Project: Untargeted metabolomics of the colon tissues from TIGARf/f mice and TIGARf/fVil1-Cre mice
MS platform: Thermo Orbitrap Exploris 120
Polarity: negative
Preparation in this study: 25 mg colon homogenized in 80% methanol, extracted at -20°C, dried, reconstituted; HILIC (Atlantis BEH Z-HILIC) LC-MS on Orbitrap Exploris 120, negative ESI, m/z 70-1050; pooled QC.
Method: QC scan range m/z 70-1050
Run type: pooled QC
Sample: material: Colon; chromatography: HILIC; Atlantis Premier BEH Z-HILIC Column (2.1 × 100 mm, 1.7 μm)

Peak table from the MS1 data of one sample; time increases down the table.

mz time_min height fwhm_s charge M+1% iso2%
165.034 3.25 9.1e4 3 - - -
306.026 3.25 8.5e4 30 - - -
125.043 3.25 6.1e4 32 - - -
399.980 3.25 2.9e4 22 - - -
748.955 3.25 2.4e4 14 - - -
299.006 3.25 1.4e5 37 - - -
509.021 3.25 6.1e4 27 - - -
732.980 3.25 5.9e4 25 1 51 -
814.983 3.25 5.5e4 23 - - -
799.008 3.25 4.7e4 26 - - -
465.985 3.25 3.9e4 37 - - -
138.020 3.25 2.7e4 13 - - -
612.043 3.25 2.7e4 10 - - -
202.987 3.25 2.3e4 4 - - -
554.007 3.26 1.0e5 35 - - -
75.009 3.26 9.2e4 67 - - -
470.032 3.26 6.2e4 27 - - -
717.005 3.26 5.9e4 32 - - -
666.951 3.26 3.3e4 30 - - -
187.010 3.26 2.7e4 10 - - -
626.933 3.26 2.6e4 15 - - -
225.025 3.26 2.4e4 7 - - -
209.004 3.26 2.3e4 8 - - -
232.925 3.27 9.2e4 35 - - -
529.037 3.27 9.0e4 35 1 35 -
754.974 3.27 8.3e4 27 - - -
648.926 3.27 5.1e4 22 - - -
141.010 3.27 4.6e4 9 - - -
718.010 3.27 4.4e4 9 - - -
320.997 3.27 4.2e4 14 - - -
286.003 3.27 4.1e4 14 - - -
577.968 3.27 4.0e4 18 - - -
690.993 3.27 3.8e4 3 - - -
398.982 3.27 3.5e4 30 - - -
373.010 3.27 3.1e4 33 - - -
709.020 3.27 3.1e4 15 - - -
537.017 3.27 2.7e4 5 - - -
166.984 3.27 2.4e4 24 - - -
127.001 3.28 8.8e4 34 - - -
611.041 3.28 5.8e4 34 - - -
110.036 3.28 2.3e4 6 - - -
166.914 3.28 2.2e4 5 - - -
480.985 3.29 5.3e4 38 - - -
634.950 3.29 2.6e4 15 - - -
629.990 3.29 2.4e4 26 - - -
284.052 3.29 5.5e4 4 - - -
651.983 3.29 4.9e4 16 - - -
215.129 3.29 4.1e4 3 - - -
269.212 3.29 3.1e4 30 - - -
163.040 3.29 2.5e4 2 - - -
239.060 3.29 2.4e4 5 - - -
157.039 3.29 2.3e4 38 - - -
463.011 3.30 1.3e5 36 - - -
202.049 3.30 5.7e4 3 - - -
265.044 3.30 5.4e4 4 - - -
448.057 3.30 4.0e4 3 - - -
366.054 3.30 3.3e4 3 - - -
236.953 3.30 3.1e4 12 - - -
530.061 3.30 2.6e4 2 - - -
86.008 3.30 2.6e4 21 - - -
633.035 3.31 1.8e5 33 - - -
522.952 3.31 2.9e4 15 - - -
709.938 3.31 2.8e4 4 - - -
156.991 3.32 7.3e4 132 - - -
450.009 3.32 6.5e4 31 - - -
366.033 3.32 4.8e4 25 - - -
262.070 3.32 3.6e4 3 - - -
716.953 3.32 2.7e4 13 - - -
144.995 3.32 2.6e4 29 - - -
526.988 3.33 8.7e4 35 - - -
485.003 3.33 6.4e4 34 - - -
590.967 3.33 6.4e4 10 1 24 -
447.959 3.33 4.0e4 34 - - -
528.985 3.33 3.3e4 27 - - -
210.150 3.33 2.4e4 12 - - -
425.964 3.33 2.4e4 11 - - -
448.036 3.33 7.6e4 33 - - -
345.015 3.33 7.2e4 35 - - -
328.984 3.33 4.8e4 11 - - -
110.025 3.33 3.2e4 9 - - -
532.012 3.33 3.0e4 17 - - -
455.013 3.33 2.7e4 15 - - -
378.955 3.33 2.6e4 10 - - -
407.019 3.33 2.4e4 13 - - -
125.036 3.33 2.4e4 24 - - -
141.024 3.34 4.4e4 14 - - -
316.979 3.34 3.3e4 30 - - -
145.062 3.34 3.0e4 66 - - -
426.962 3.34 2.7e4 13 - - -
772.913 3.34 2.3e4 5 - - -
672.971 3.35 8.6e4 35 - - -
529.962 3.35 4.2e4 15 - - -
635.926 3.35 3.3e4 15 - - -
731.012 3.35 2.9e4 17 - - -
659.971 3.36 5.4e4 14 - - -
693.043 3.36 3.3e4 24 - - -
823.976 3.36 2.8e4 4 - - -
424.987 3.36 2.6e4 16 - - -
236.992 3.36 2.3e4 10 - - -
574.994 3.36 9.3e4 31 1 27 -
